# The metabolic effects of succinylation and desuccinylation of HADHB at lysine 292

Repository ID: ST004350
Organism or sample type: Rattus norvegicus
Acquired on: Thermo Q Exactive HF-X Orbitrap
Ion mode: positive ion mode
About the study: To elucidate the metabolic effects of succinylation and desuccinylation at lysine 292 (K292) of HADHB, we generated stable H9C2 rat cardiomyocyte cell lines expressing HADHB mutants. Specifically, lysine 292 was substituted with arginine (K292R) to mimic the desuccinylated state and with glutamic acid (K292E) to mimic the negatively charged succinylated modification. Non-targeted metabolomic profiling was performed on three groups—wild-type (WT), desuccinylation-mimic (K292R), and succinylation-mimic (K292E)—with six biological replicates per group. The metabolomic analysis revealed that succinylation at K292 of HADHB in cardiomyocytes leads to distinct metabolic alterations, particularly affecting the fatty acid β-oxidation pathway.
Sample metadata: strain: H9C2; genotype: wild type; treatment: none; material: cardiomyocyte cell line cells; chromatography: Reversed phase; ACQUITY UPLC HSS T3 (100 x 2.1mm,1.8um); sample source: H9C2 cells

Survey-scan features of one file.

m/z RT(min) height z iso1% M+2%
104.0711 6.49 1.4e6 - - -
529.3141 6.49 1.3e6 - - -
373.2555 6.50 7.9e6 1 30 -
456.3527 6.50 7.3e6 - - -
452.3135 6.50 4.8e6 - - -
749.5291 6.50 4.5e6 - - -
395.3001 6.50 4.3e6 - - -
417.2817 6.50 4.2e6 - - -
307.2470 6.50 4.0e6 - - -
284.2956 6.50 3.7e6 - - -
198.1855 6.50 2.7e6 - - -
270.2789 6.50 2.1e6 - - -
78.1760 6.50 2.0e6 - - -
298.2900 6.50 1.6e6 - - -
144.9824 6.50 1.4e6 - - -
191.1067 6.51 1.0e7 1 15 -
215.1060 6.51 8.9e6 - - -
766.5823 6.51 6.8e6 - - -
500.3782 6.51 3.2e6 - - -
255.0990 6.51 2.4e6 - - -
504.3063 6.51 1.7e6 - - -
81.0703 6.51 1.6e6 - - -
506.3245 6.51 1.5e6 - - -
757.6265 6.51 1.4e6 - - -
304.2994 6.52 8.4e6 1 30 -
203.0705 6.52 6.3e6 - - -
373.2964 6.52 6.2e6 - - -
161.0596 6.52 1.9e6 - - -
129.1277 6.52 1.9e6 - - -
799.6735 6.52 1.8e6 - - -
203.1797 6.52 1.6e6 - - -
546.2814 6.52 1.4e6 - - -
233.0966 6.54 1.0e7 - - -
468.3455 6.54 8.5e6 1 33 -
219.1745 6.54 5.7e6 - - -
120.1020 6.54 2.6e6 - - -
358.3682 6.54 2.0e6 - - -
700.5268 6.54 2.0e6 - - -
288.1793 6.54 1.8e6 - - -
454.2893 6.54 1.7e6 - - -
774.5260 6.54 1.6e6 - - -
87.5102 6.54 1.6e6 - - -
476.3150 6.54 1.4e6 - - -
176.0832 6.54 1.4e6 - - -
87.6222 6.54 1.2e6 - - -
516.3055 6.55 6.0e6 - - -
550.3890 6.55 5.6e6 - - -
227.2011 6.55 3.9e6 - - -
318.1921 6.55 3.6e6 - - -
317.1892 6.55 3.3e6 - - -
123.5780 6.55 3.2e6 - - -
301.1644 6.55 3.1e6 - - -
705.5295 6.55 2.9e6 - - -
123.5831 6.55 2.1e6 - - -
256.2993 6.55 2.0e6 - - -
237.1116 6.55 1.4e6 - - -
338.3420 6.55 1.2e6 - - -
123.8292 6.55 1.2e6 - - -
508.3771 6.56 4.6e6 - - -
269.1379 6.56 1.9e6 - - -
109.0650 6.56 1.7e6 - - -
506.2878 6.56 1.5e6 - - -
143.1067 6.56 1.4e6 - - -
316.2301 6.56 9.9e5 - - -
170.0967 6.57 3.3e6 - - -
312.3263 6.57 2.6e6 - - -
572.3368 6.59 3.8e6 - - -
440.2777 6.59 2.3e6 - - -
78.2850 6.59 1.7e6 - - -
439.3223 6.59 1.4e6 - - -
97.0652 6.59 1.4e6 - - -
339.3374 6.60 9.7e6 1 22 -
385.2730 6.60 7.7e6 1 31 -
343.2906 6.60 6.4e6 - - -
675.5418 6.60 6.2e6 - - -
437.3195 6.60 4.4e6 - - -
769.5516 6.60 3.3e6 - - -
777.5661 6.60 3.1e6 - - -
195.1379 6.60 3.1e6 - - -
269.1753 6.60 2.7e6 - - -
199.1691 6.60 2.4e6 - - -
359.2909 6.60 2.1e6 - - -
295.2277 6.60 1.8e6 - - -
231.1379 6.60 1.8e6 - - -
90.3241 6.60 1.7e6 - - -
81.5072 6.60 1.3e6 - - -
353.0992 6.61 7.6e6 - - -
386.3279 6.61 5.7e6 - - -
105.0425 6.61 5.3e6 - - -
770.5725 6.61 3.9e6 - - -
201.1643 6.61 2.3e6 - - -
247.2359 6.61 1.8e6 - - -
101.0714 6.61 1.6e6 - - -
327.3375 6.61 1.5e6 - - -
122.0601 6.61 1.2e6 - - -
583.5065 6.61 1.2e6 - - -
131.5701 6.61 1.1e6 - - -
389.3437 6.62 1.0e7 1 24 -
689.5617 6.62 9.8e6 - - -
725.5268 6.62 8.6e6 1 67 -
717.5919 6.62 8.3e6 - - -
748.5097 6.62 7.9e6 - - -
773.5864 6.62 7.3e6 - - -
778.5720 6.62 6.0e6 1 30 -
146.1173 6.62 4.7e6 - - -
78.1734 6.62 3.6e6 - - -
811.6778 6.62 3.5e6 - - -
337.2737 6.62 3.4e6 - - -
362.2785 6.62 3.3e6 - - -
219.1014 6.62 3.2e6 - - -
234.1856 6.62 3.2e6 - - -
194.1540 6.62 2.4e6 - - -
84.6192 6.62 2.3e6 - - -
300.3167 6.62 1.9e6 - - -
84.2866 6.62 1.8e6 - - -
175.8897 6.62 1.4e6 - - -
161.1326 6.62 1.3e6 - - -
748.5916 6.64 8.0e6 1 34 -
238.0352 6.64 7.8e6 - - -
807.5731 6.64 7.4e6 - - -
753.5581 6.64 6.0e6 - - -
209.1533 6.64 6.0e6 - - -
252.1588 6.64 6.0e6 - - -
84.5074 6.64 5.3e6 - - -
767.5787 6.64 4.6e6 - - -
510.3911 6.64 4.3e6 - - -
437.3460 6.64 3.3e6 - - -
835.6034 6.64 3.3e6 - - -
84.5107 6.64 2.7e6 - - -
759.6340 6.64 2.4e6 - - -
84.2838 6.64 2.3e6 - - -
105.0828 6.64 2.3e6 - - -
800.6089 6.64 2.1e6 - - -
125.5704 6.64 1.8e6 - - -
81.6172 6.64 1.7e6 - - -
130.0867 6.64 1.6e6 - - -
171.1494 6.64 1.5e6 - - -
159.1169 6.64 1.5e6 - - -
81.6197 6.64 1.4e6 - - -
408.3890 6.64 1.3e6 - - -
505.3047 6.64 1.3e6 - - -
103.0393 6.64 1.0e6 - - -
84.3978 6.64 9.4e5 - - -
774.6018 6.65 1.1e7 1 51 -
768.5789 6.65 6.6e6 - - -
836.6159 6.65 6.1e6 1 52 -
704.5246 6.65 6.1e6 1 51 -
461.3682 6.65 4.9e6 - - -
181.1220 6.65 4.9e6 - - -
460.3608 6.65 4.4e6 - - -
708.5463 6.65 4.3e6 - - -
344.3029 6.65 4.0e6 - - -
764.5568 6.65 3.8e6 - - -
436.2813 6.65 3.7e6 - - -
81.3930 6.65 3.4e6 - - -
874.6905 6.65 3.3e6 - - -
738.5410 6.65 2.6e6 - - -
484.2854 6.65 2.5e6 - - -
127.1118 6.65 2.3e6 - - -
418.3279 6.65 2.0e6 - - -
190.1414 6.65 2.0e6 - - -
84.6220 6.65 1.9e6 - - -
97.2976 6.65 1.8e6 - - -
130.0819 6.65 1.7e6 - - -
190.1499 6.65 1.6e6 - - -
82.9509 6.65 1.4e6 - - -
223.0639 6.66 1.1e7 - - -
716.5663 6.66 7.0e6 - - -
297.0822 6.66 6.8e6 - - -
781.5579 6.66 5.7e6 - - -
327.2975 6.66 5.4e6 - - -
326.2920 6.66 5.0e6 - - -
147.0804 6.66 4.6e6 - - -
742.5757 6.66 2.9e6 - - -
462.3715 6.66 2.5e6 - - -
87.3983 6.66 2.3e6 - - -
480.3448 6.66 2.2e6 - - -
455.3760 6.66 2.1e6 - - -
416.3169 6.66 2.1e6 - - -
224.0635 6.66 1.7e6 - - -
105.0869 6.66 1.7e6 - - -
109.5858 6.66 1.5e6 - - -
105.3342 6.66 1.3e6 - - -
86.9532 6.66 1.2e6 - - -
78.2872 6.66 1.1e6 - - -
766.5794 6.67 8.8e6 - - -
374.3630 6.67 6.8e6 1 27 -
834.5930 6.67 6.7e6 - - -
387.2902 6.67 6.7e6 1 26 -
729.5895 6.67 5.6e6 - - -
253.1620 6.67 5.4e6 - - -
678.5080 6.67 3.6e6 - - -
133.1013 6.67 3.3e6 - - -
676.5398 6.67 3.2e6 - - -
298.2903 6.67 1.7e6 - - -
87.4011 6.67 1.7e6 - - -
706.5970 6.69 1.1e7 - - -
270.3145 6.69 9.7e6 1 24 -
702.5530 6.69 8.5e6 - - -
792.5950 6.69 6.8e6 1 44 -
